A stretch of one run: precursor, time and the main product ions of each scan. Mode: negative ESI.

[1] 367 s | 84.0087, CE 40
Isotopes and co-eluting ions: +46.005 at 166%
mass/charge;relative abundance
57.9926;999

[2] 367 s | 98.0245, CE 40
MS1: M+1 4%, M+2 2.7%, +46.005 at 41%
mass/charge;relative abundance
78.9585;999
98.0245;147

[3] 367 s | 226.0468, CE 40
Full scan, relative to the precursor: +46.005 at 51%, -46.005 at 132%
mass/charge;relative abundance
58.3198;591
62.8734;559
63.3321;579
65.8028;561
72.9926;700
81.2629;553
88.9876;999
94.5148;679
102.0592;683
121.5620;639
131.2216;600

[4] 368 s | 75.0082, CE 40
mass/charge;relative abundance
72.9927;51
75.0083;999

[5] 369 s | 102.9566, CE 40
mass/charge;relative abundance
59.0132;999

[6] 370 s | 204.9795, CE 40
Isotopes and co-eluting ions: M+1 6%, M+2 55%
mass/charge;relative abundance
60.9924;170
61.0097;172
88.9876;999
116.9777;120
125.0245;114
125.8738;113
132.9960;118
158.9515;223
193.8924;108

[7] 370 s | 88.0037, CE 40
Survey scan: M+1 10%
mass/charge;relative abundance
51.3097;40
60.9924;999
88.0041;62

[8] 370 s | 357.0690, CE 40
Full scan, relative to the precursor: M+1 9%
mass/charge;relative abundance
59.9516;127
74.0604;124
74.1738;123
88.9878;999
233.4570;138
261.4370;139
329.4554;162

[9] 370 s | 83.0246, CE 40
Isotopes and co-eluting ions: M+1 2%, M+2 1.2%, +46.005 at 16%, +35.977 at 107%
mass/charge;relative abundance
68.0010;24
83.0247;999

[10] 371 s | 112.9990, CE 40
mass/charge;relative abundance
68.9952;999

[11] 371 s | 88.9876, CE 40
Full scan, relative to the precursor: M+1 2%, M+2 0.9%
mass/charge;relative abundance
60.9924;999
88.9876;661

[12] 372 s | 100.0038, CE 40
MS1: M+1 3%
mass/charge;relative abundance
72.9925;999
100.0037;46

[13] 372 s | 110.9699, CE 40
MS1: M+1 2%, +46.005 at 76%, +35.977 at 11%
mass/charge;relative abundance
53.0518;421
65.9979;999
68.0135;947
88.0124;440
110.9694;418

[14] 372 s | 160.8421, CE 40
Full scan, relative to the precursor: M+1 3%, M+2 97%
mass/charge;relative abundance
56.0346;29
57.0338;35
71.0133;63
73.0291;79
103.9201;59
117.0209;207
160.8421;999

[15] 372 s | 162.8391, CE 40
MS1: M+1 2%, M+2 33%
mass/charge;relative abundance
72.9928;84
100.9877;45
118.9926;415
121.8318;43
162.8390;999

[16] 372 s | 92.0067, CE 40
mass/charge;relative abundance
62.9968;42
65.0139;999

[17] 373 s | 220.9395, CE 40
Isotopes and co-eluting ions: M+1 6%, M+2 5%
mass/charge;relative abundance
76.9695;289
79.9569;153
80.9649;102
81.9529;184
82.9607;123
94.9804;72
104.9650;95
123.0093;58
124.0171;438
125.0200;195
126.0213;55
139.0401;181
140.0437;105
148.9545;999

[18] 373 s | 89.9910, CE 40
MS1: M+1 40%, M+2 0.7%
mass/charge;relative abundance
60.9924;999
89.9912;51

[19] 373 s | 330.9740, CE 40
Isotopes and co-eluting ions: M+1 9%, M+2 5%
mass/charge;relative abundance
79.9569;465
80.9648;316
102.9468;98
123.0092;999
124.0170;409
138.0325;598
139.0402;453
218.9969;589
240.9790;174

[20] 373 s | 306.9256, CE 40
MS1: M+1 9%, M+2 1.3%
mass/charge;relative abundance
90.9710;271
144.9456;999
216.9307;141

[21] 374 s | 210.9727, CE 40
mass/charge;relative abundance
72.9926;494
92.0835;304
92.0877;214
114.9846;298
120.9768;249
138.9874;999
147.0453;249
164.0717;280

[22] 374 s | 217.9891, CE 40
mass/charge;relative abundance
79.9568;717
80.9647;364
123.0089;153
124.0169;999
139.0401;508

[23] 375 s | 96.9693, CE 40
mass/charge;relative abundance
78.9585;999
96.9691;172

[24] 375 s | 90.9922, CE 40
mass/charge;relative abundance
60.9926;884
62.9967;367
65.0140;999
72.9925;362
90.9919;418

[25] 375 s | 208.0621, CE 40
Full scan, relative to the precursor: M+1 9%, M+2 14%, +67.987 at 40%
mass/charge;relative abundance
72.0086;409
78.9585;403
88.9876;454
96.9599;299
129.0192;254
147.0453;999
164.0716;341
208.0625;398

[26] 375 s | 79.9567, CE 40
mass/charge;relative abundance
56.0706;5
79.9568;999

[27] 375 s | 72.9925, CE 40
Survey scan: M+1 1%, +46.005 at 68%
mass/charge;relative abundance
68.9154;6
72.9925;999

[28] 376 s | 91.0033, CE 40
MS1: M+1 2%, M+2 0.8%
mass/charge;relative abundance
60.9927;432
61.9957;335
62.9968;392
65.0139;999
72.9926;299

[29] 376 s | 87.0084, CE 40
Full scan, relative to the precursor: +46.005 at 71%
mass/charge;relative abundance
54.9093;39
59.0132;77
59.7581;39
87.0083;999

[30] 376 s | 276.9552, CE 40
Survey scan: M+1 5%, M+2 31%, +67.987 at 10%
mass/charge;relative abundance
79.9569;514
80.9648;553
88.9876;101
123.0093;66
124.0169;773
139.0401;718
164.0717;49
218.9970;999

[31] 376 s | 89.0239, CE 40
mass/charge;relative abundance
60.9925;999

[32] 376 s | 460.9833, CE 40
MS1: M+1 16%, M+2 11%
mass/charge;relative abundance
79.9570;606
80.9649;552
123.0093;90
124.0169;718
139.0401;664
218.9970;999

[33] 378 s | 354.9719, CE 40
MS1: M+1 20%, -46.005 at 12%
mass/charge;relative abundance
76.0373;72
79.9571;375
80.9650;316
92.0844;114
120.1209;67
123.0087;143
124.0173;527
138.0323;79
139.0400;541
177.1748;79
194.9377;67
218.9970;999
249.7560;73
305.1707;63
321.2373;62

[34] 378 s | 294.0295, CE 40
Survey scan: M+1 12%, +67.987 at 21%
mass/charge;relative abundance
72.0088;134
105.8916;67
127.9667;999
147.0453;435
164.0713;642
173.9724;428
294.0308;374

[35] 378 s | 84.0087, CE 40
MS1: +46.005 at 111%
mass/charge;relative abundance
57.9925;999
61.0374;553
68.0008;753
84.0089;839

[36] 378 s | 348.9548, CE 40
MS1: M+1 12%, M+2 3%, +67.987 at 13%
mass/charge;relative abundance
79.9569;704
80.9650;358
123.0092;149
124.0170;999
136.9225;160
139.0405;693
164.9180;170
211.9633;104
218.9971;803
239.9591;190

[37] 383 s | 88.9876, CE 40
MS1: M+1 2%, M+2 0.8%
mass/charge;relative abundance
60.9924;999
88.9876;629

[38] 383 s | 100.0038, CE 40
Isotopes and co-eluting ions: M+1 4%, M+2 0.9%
mass/charge;relative abundance
72.9925;999
100.0037;53

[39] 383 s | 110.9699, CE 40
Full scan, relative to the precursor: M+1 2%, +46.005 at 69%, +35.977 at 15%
mass/charge;relative abundance
65.9979;424
66.0584;219
67.0295;246
68.0138;999
83.0246;261
92.0865;271
107.0935;211

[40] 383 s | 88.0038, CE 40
mass/charge;relative abundance
60.9924;999
88.0036;58

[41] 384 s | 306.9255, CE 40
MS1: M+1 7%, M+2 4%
mass/charge;relative abundance
90.9711;294
144.9457;999
216.9308;131

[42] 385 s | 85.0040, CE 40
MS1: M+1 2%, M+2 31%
mass/charge;relative abundance
57.9928;52
85.0039;999

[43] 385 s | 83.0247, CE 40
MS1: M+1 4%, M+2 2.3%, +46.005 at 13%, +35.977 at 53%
mass/charge;relative abundance
68.0011;26
83.0247;999

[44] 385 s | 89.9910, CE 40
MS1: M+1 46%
mass/charge;relative abundance
60.9924;999
89.9911;52

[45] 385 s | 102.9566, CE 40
mass/charge;relative abundance
59.0133;999

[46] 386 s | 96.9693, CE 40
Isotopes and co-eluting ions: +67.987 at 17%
mass/charge;relative abundance
78.9585;999
96.9691;166

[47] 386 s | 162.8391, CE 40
mass/charge;relative abundance
86.9183;28
88.9876;44
89.0241;370
90.0274;229
91.0284;137
92.0837;33
118.9929;176
142.9172;28
162.8390;999

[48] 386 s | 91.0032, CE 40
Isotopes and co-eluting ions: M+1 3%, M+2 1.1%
mass/charge;relative abundance
60.9925;999
62.9968;882
65.0140;984
72.9928;276

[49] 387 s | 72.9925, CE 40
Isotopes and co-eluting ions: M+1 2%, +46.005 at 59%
mass/charge;relative abundance
60.9673;10
69.9186;8
72.9925;999

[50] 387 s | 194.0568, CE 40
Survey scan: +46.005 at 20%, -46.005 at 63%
mass/charge;relative abundance
55.6133;900
64.1317;847
95.0572;999
97.3665;914
102.5117;942
104.6219;871
115.8353;960

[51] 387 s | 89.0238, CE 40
mass/charge;relative abundance
60.9924;999

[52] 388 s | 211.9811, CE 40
mass/charge;relative abundance
69.3252;93
72.9926;999
77.4780;113
92.0828;152
110.6719;111

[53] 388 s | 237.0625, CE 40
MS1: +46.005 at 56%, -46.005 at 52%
mass/charge;relative abundance
72.9925;483
76.9238;581
83.0889;491
117.9929;668
130.1053;544
137.0654;521
167.0210;999
184.8352;579

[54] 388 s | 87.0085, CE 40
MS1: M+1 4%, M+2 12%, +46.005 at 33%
mass/charge;relative abundance
59.1964;41
87.0083;999

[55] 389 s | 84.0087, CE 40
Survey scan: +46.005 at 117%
mass/charge;relative abundance
68.0011;999
84.0087;910

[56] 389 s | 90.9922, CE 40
mass/charge;relative abundance
60.9924;835
61.9959;241
62.9967;399
65.0139;996
72.9926;432
90.9921;999

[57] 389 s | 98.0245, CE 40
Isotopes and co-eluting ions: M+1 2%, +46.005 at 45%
mass/charge;relative abundance
78.9586;999
98.0246;163

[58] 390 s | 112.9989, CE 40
mass/charge;relative abundance
68.9952;999

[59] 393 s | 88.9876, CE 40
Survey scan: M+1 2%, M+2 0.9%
mass/charge;relative abundance
60.9924;999
88.9876;634

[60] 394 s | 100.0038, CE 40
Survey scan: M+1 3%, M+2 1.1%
mass/charge;relative abundance
72.9925;999
100.0037;60

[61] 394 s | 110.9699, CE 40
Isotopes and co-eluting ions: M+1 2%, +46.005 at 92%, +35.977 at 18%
mass/charge;relative abundance
65.9978;401
67.0295;360
68.0136;999
80.0243;205
88.9913;187
110.9701;317

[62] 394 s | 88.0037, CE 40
mass/charge;relative abundance
60.9925;999
88.0037;83

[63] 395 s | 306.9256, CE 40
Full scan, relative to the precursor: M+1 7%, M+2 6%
mass/charge;relative abundance
90.9711;299
144.9456;999
216.9305;160

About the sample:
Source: Canis lupus familiaris
Acquired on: Thermo Q Exactive Orbitrap
Study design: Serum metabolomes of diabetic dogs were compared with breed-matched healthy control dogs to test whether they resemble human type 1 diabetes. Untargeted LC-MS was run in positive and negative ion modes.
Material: serum
Sample: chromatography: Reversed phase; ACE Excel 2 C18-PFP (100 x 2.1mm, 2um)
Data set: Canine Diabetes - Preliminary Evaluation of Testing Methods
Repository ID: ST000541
